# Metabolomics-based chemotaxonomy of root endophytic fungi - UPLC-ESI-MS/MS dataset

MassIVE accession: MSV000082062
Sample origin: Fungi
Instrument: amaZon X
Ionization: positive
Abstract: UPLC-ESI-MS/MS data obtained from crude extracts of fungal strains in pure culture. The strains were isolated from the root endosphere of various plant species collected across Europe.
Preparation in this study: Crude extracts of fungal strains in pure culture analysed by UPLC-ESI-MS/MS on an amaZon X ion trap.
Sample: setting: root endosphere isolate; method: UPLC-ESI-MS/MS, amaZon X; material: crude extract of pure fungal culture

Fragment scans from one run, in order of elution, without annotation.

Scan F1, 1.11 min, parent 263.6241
133.088;582
145.099;501
159.154;472
161.035;316
183.018;1940
185.114;633
194.033;442
199.138;854
200.140;784
201.031;7216
202.010;1069
203.070;607
204.004;462
216.184;407
216.929;465
217.142;893
219.009;510
220.027;337
227.153;1261
235.131;330
243.998;396
245.007;9999
245.177;1187
246.023;1742

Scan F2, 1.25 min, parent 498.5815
259.967;462
261.015;591
301.031;522
302.015;771
319.001;6513
319.995;1155
337.004;9926
338.026;2180
388.017;545
400.993;507
402.024;3178
403.011;769
419.093;1059
420.052;9550
421.076;2499
422.912;481
437.081;1332
438.008;712
439.080;579
444.059;1087
445.043;3222
447.044;852
453.057;826
455.065;472
456.022;530
461.083;847
462.038;4196
463.035;9208
464.030;3252
465.010;1197
479.033;695
480.056;7724
481.053;9999
481.472;518
482.003;2844
482.768;597

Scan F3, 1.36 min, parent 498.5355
260.020;543
275.104;699
318.975;3859
319.108;523
320.077;1084
336.987;7572
337.944;1611
347.110;449
355.428;377
402.001;2226
403.052;646
419.044;718
420.024;9999
420.701;966
421.015;2082
421.652;352
422.034;881
423.700;373
437.105;546
439.038;349
445.033;2768
446.102;491
446.910;655
451.039;450
453.127;934
455.057;763
461.104;796
462.031;3210
463.050;8832
464.065;3571
465.050;417
479.065;1169
480.022;6288
480.483;452
481.035;9320
482.099;1416

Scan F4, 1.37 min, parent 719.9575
319.066;485
337.015;1064
420.019;865
462.072;503
480.056;852
496.104;828
497.077;307
498.037;9999
499.039;1582

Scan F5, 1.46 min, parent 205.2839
131.041;419
133.153;361
144.086;302
161.101;5644
163.078;9999
177.085;9442
187.074;8671

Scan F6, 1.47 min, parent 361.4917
121.009;317
145.103;1548
159.090;554
160.067;316
161.025;845
163.078;8456
164.054;1568
177.019;340
177.200;301
187.049;2469
205.106;9999
206.081;1562
223.063;583
275.971;2876
296.922;401
304.139;307
318.368;312
324.982;339
337.948;543
338.871;649
339.925;1940
340.395;2352
340.652;848
340.930;1609
341.356;1203
341.761;408
342.293;577
343.206;574
344.328;434
352.022;538
353.010;535

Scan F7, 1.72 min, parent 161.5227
115.022;361
117.158;725
141.084;408
142.021;9999
144.022;597

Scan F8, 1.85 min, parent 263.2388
109.119;317
133.068;622
145.071;331
149.025;388
151.161;507
157.842;449
175.862;431
177.128;669
180.078;335
183.066;1673
187.110;343
191.117;496
192.989;601
199.074;1472
199.238;420
200.054;339
201.033;2946
201.998;467
203.176;1515
203.912;890
216.088;432
217.086;885
217.925;774
218.174;399
219.030;324
226.049;861
227.054;965
227.217;866
228.004;346
229.155;363
234.012;942
235.003;1338
243.201;989
244.140;1326
245.112;9999
261.209;330

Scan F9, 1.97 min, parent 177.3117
133.083;481
149.077;1557
156.854;1137
158.935;9999
159.974;533

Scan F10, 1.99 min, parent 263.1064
105.079;347
121.155;632
142.990;385
153.178;469
157.053;605
157.925;357
158.994;880
160.036;720
160.991;610
162.950;449
174.839;396
180.100;1391
183.028;1161
185.116;553
188.912;482
189.890;365
191.101;884
197.116;374
199.112;2044
200.987;6591
203.154;989
204.052;347
207.167;438
217.084;1064
217.266;660
218.014;678
221.936;502
227.068;2029
233.763;893
234.141;628
234.993;1402
243.210;1377
243.949;987
244.218;476
245.052;9999
245.211;2458

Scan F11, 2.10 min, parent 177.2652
107.080;646
133.059;752
149.082;9999
156.941;615
157.958;475
158.921;4365
175.084;676

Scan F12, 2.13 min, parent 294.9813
111.021;372
176.806;335
216.998;503
236.209;427
247.022;469
248.054;6074
249.111;889
249.978;1097
253.134;527
257.086;551
259.076;305
263.038;9999
265.915;1348
269.991;401
271.204;301
273.898;341
275.937;503
276.972;897
277.188;738
277.934;338
285.008;321

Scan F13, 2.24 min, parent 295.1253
161.201;322
177.028;485
193.075;620
218.991;402
230.092;369
234.065;400
247.074;428
248.046;8632
249.043;599
249.909;412
253.198;325
257.225;368
263.032;9999
265.937;1003
267.148;567
267.929;379
275.125;889
275.978;1786
276.995;890

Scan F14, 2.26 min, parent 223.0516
117.097;1033
119.050;313
133.073;620
135.105;4194
145.089;2066
149.140;512
151.049;369
153.076;2199
159.048;1659
161.031;9999
163.088;4597
165.032;401
177.064;4211
178.100;648
179.050;1699
179.957;361
181.186;768
187.178;1704
193.060;911
203.111;1160
205.021;8197

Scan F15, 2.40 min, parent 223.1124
109.122;372
117.143;1578
119.104;536
121.062;306
127.149;450
131.073;400
135.077;3003
137.175;456
145.029;2519
149.028;654
151.032;334
153.054;1396
159.078;554
161.041;9999
163.052;4040
175.181;1118
177.066;3818
179.083;1326
181.019;937
187.108;882
189.169;342
193.092;552
193.976;305
203.118;3088
204.084;605
205.066;8793

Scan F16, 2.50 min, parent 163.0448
117.084;9999
133.177;1806
143.992;3640
145.010;1137

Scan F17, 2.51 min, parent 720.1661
419.017;529
444.058;477
447.004;651
460.086;611
462.032;9999
463.039;2492
479.994;635
498.034;1368
498.503;409
499.034;580
533.466;409

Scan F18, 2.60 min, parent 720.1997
419.065;419
444.071;474
445.072;310
447.070;633
460.034;601
462.044;9999
463.024;2116
480.065;512
481.080;397
498.008;1214
498.731;320
499.016;526
533.208;380
533.545;307

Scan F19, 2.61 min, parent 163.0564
100.834;527
116.822;1748
117.127;9999
145.177;684

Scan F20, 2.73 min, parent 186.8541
140.855;4841
142.035;9999
143.959;8515
149.115;8007
159.083;3130
161.115;3025
163.937;6606
167.175;8007
185.022;1970

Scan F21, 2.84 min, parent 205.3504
144.115;506
145.127;761
163.065;9999
177.048;2038
187.050;1993

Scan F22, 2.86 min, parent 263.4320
114.117;1060
133.080;325
149.037;338
157.943;697
163.083;1636
172.994;447
176.942;322
183.035;646
189.148;408
199.134;604
201.000;1503
202.098;330
205.068;438
217.059;544
227.093;474
234.990;931
243.114;344
245.031;9999
246.044;1003

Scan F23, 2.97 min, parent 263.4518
133.122;453
145.135;364
158.002;671
163.033;558
173.014;710
177.057;449
183.046;1544
185.050;425
189.079;474
190.086;361
199.109;486
201.015;2785
203.180;377
203.950;604
217.027;584
217.834;714
218.038;304
227.029;1578
233.974;820
244.080;900
245.039;9999
246.037;1197

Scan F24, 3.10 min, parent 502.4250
263.022;355
277.957;2849
278.969;1238
323.088;549
339.025;547
352.044;6533
353.039;1474
354.026;556
359.188;483
359.702;301
366.065;443
384.116;377
394.132;327
411.126;726
412.037;9999
413.053;4318
414.012;851
429.051;649
430.027;564
456.078;2275
457.111;961

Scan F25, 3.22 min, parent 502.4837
206.033;507
206.995;507
246.022;397
261.972;467
277.001;480
277.988;2402
278.997;1063
281.039;646
304.008;397
322.070;581
323.021;485
336.038;459
352.026;8193
353.059;1236
354.023;502
358.810;476
384.074;376
394.087;1003
396.042;765
411.106;915
411.487;546
412.044;9999
413.034;5663
414.115;1998
429.146;910
430.062;457
431.299;503
433.171;381
438.027;439
440.063;4453
440.239;474
456.074;2492
457.050;539
475.651;480
483.972;845
486.032;2151

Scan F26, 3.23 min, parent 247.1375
107.141;1737
120.102;3994
133.084;1119
145.053;2219
146.021;1244
146.906;1005
159.120;4499
161.045;6684
161.957;928
166.897;1605
185.158;1903
186.209;1235
187.157;2365
193.116;1092
195.005;2160
199.037;3342
199.233;3310
200.136;3547
201.140;1361
203.959;2145
205.115;1738
205.953;9999
208.991;1697
215.116;1520
216.995;3164
218.187;1593
223.022;1313
224.054;2035
227.070;4890
227.923;1000
237.060;2971
245.295;3693

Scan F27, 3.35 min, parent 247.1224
109.146;1754
119.003;1008
120.105;4333
126.051;728
131.049;1339
133.024;1520
143.180;888
145.112;775
147.103;814
157.157;986
159.123;2084
160.115;1201
163.126;2597
165.109;953
175.059;1361
181.080;2517
183.141;1069
185.136;6220
187.013;1219
187.991;707
189.085;711
192.073;1299
199.083;9999
200.082;1977
201.132;3159
203.058;1586
204.983;783
205.965;3169
207.054;950
210.111;3020
217.047;5722
218.123;1803
219.057;1766
223.768;865
227.111;6650
229.074;9652

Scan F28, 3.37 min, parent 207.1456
105.105;884
107.115;1039
109.004;368
123.142;1377
124.999;627
126.991;577
133.070;1883
135.079;3662
135.995;984
137.134;707
138.061;401
140.959;364
143.125;680
145.062;1219
147.100;3186
149.125;1957
151.011;1483
159.060;1279
161.105;5068
163.069;9999
164.031;451
165.085;5302
170.209;610
171.089;2171
174.990;660
177.053;3374
177.206;632
179.096;4084
186.844;862
187.079;3298
187.928;897
189.025;8549
190.023;809
191.006;604

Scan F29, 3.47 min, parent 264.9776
109.046;890
133.118;1149
152.959;416
163.147;635
167.144;403
173.121;784
175.160;705
183.025;759
184.990;485
191.006;1741
199.111;399
199.928;405
201.085;2663
203.003;1164
204.993;811
217.049;414
220.085;363
223.130;457
228.274;345
229.168;676
235.004;1308
236.241;1160
237.079;347
240.053;449
241.866;983
245.013;9999
246.035;818
247.081;3542
248.147;524
249.053;755
252.990;644
254.022;365
255.041;1261
257.835;515

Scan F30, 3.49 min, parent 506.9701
263.084;1626
264.072;809
265.087;7846
266.048;1066
279.114;363
280.011;428
281.132;564
338.073;1577
352.073;387
354.048;1352
355.084;505
356.066;5424
382.011;417
400.136;340
412.130;392
416.091;2112
417.139;772
418.127;2900
429.167;514
432.129;372
434.114;1297
435.194;665
436.133;9999
442.087;469
444.146;600
447.146;1193
460.013;364
462.132;1676
463.111;349
471.056;340
472.083;1135
487.117;428
488.113;1329
489.107;717
490.086;4079
491.033;549

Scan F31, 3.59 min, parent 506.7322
249.083;673
261.966;373
264.031;353
265.118;351
266.082;384
279.965;329
281.079;547
282.029;940
318.096;364
336.063;1490
352.052;414
354.062;9999
355.111;1983
356.032;1224
378.075;332
379.042;408
396.113;583
397.022;363
398.020;698
416.108;2331
417.113;1449
418.122;895
433.161;707
433.412;392
434.112;9032
435.132;3855
436.135;2639
442.130;447
460.148;1271
470.117;1219
471.062;1201
472.117;588
487.095;366
488.059;5976
489.070;2905
490.062;1954

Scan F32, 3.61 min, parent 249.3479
117.045;671
129.109;909
133.141;830
151.053;393
159.089;930
161.049;1103
164.989;9999
166.022;545
171.163;446
173.009;471
180.972;2263
186.869;352
187.081;354
189.090;672
201.090;370
202.133;705
204.115;551
208.022;366
212.167;1136
215.960;557
229.079;1586
230.114;363
231.099;5219
235.960;655
237.022;431
238.023;2178

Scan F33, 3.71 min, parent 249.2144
147.147;763
165.022;2593
173.115;1218
176.997;630
187.209;799
189.053;1225
211.022;1004
213.273;2517
219.105;1553
229.048;9999
231.090;3469
238.022;4091

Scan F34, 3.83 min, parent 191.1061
107.129;642
108.999;424
119.068;636
121.085;4257
123.097;3064
124.037;321
131.110;4736
133.044;4328
135.034;1979
145.099;9999
147.087;1535
149.076;7836
159.018;373
161.070;412
163.143;5151
173.051;4065

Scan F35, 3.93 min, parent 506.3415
218.010;436
248.041;590
262.022;5546
262.993;1405
263.938;659
280.044;2219
281.060;931
306.042;468
307.995;492
318.096;487
334.035;522
336.077;709
337.023;638
352.024;783
352.980;785
354.061;3757
378.093;5136
379.089;1911
380.062;555
390.098;456
396.106;1621
414.069;9999
415.031;3452
416.096;752
417.049;420
424.106;468
434.090;1687
435.082;836
470.039;1112
471.114;1677
472.103;472
487.155;572
487.685;490
488.076;9198
489.090;4585
490.076;423

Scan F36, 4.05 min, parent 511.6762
265.987;319
281.975;356
285.007;387
356.099;857
357.090;565
359.057;636
414.152;433
418.097;996
419.189;699
420.139;313
436.142;3110
437.099;1744
438.128;628
439.073;1153
456.128;1756
457.204;738
474.102;2854
475.163;2693
476.074;704
492.114;9999
493.110;4314
494.086;1120
495.092;409

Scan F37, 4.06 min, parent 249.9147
123.116;1188
135.115;368
148.990;3764
160.114;417
161.122;2071
164.928;541
176.115;1046
185.115;965
189.083;1527
190.990;785
203.146;332
204.076;1152
204.834;1279
205.141;3584
207.023;2313
213.177;1047
218.834;1027
230.039;9999
230.969;2690
231.112;1374
231.931;3374
232.133;4050
233.084;882
233.899;1023
239.076;9857

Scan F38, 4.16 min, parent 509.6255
247.965;446
264.007;541
266.074;652
281.951;834
326.078;582
338.047;647
342.031;460
354.110;1103
356.092;2597
357.124;1510
362.110;831
363.040;606
369.084;591
384.094;574
387.988;744
390.079;456
416.119;1383
417.098;843
418.147;2479
419.127;2030
430.106;1227
434.102;2895
435.130;1032
436.093;9472
437.067;3081
456.103;759
457.106;600
472.101;1236
473.053;758
474.084;2208
475.071;1900
490.128;4941
491.130;1739
491.740;853
492.121;9999
493.146;3896

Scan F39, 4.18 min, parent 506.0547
251.077;1078
262.025;1001
263.056;1600
264.068;2170
281.090;1811
282.078;910
295.975;721
352.058;1756
353.058;833
354.065;2241
378.082;705
381.181;688
386.014;766
390.038;763
396.079;771
398.091;687
414.067;4482
415.136;1887
416.112;3220
417.126;2236
426.090;1368
430.093;1110
432.086;6474
433.107;1935
434.129;1723
435.128;1296
441.128;1136
442.143;913
445.127;803
461.093;2149
470.105;2208
471.038;1078
486.060;4653
487.098;3039
488.095;9999
489.103;5649

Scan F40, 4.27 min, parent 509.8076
251.107;306
282.051;456
283.006;569
299.995;356
338.042;514
354.053;443
355.073;337
356.078;971
357.127;615
381.116;505
398.133;339
416.147;956
417.103;395
418.002;493
419.116;372
430.090;448
434.047;852
435.145;306
436.104;1059
437.134;444
454.154;388
471.735;477
472.075;3415
473.074;1950
474.096;2069
475.128;1543
490.102;9999
491.089;4126
491.704;391
492.111;4648
493.073;1151
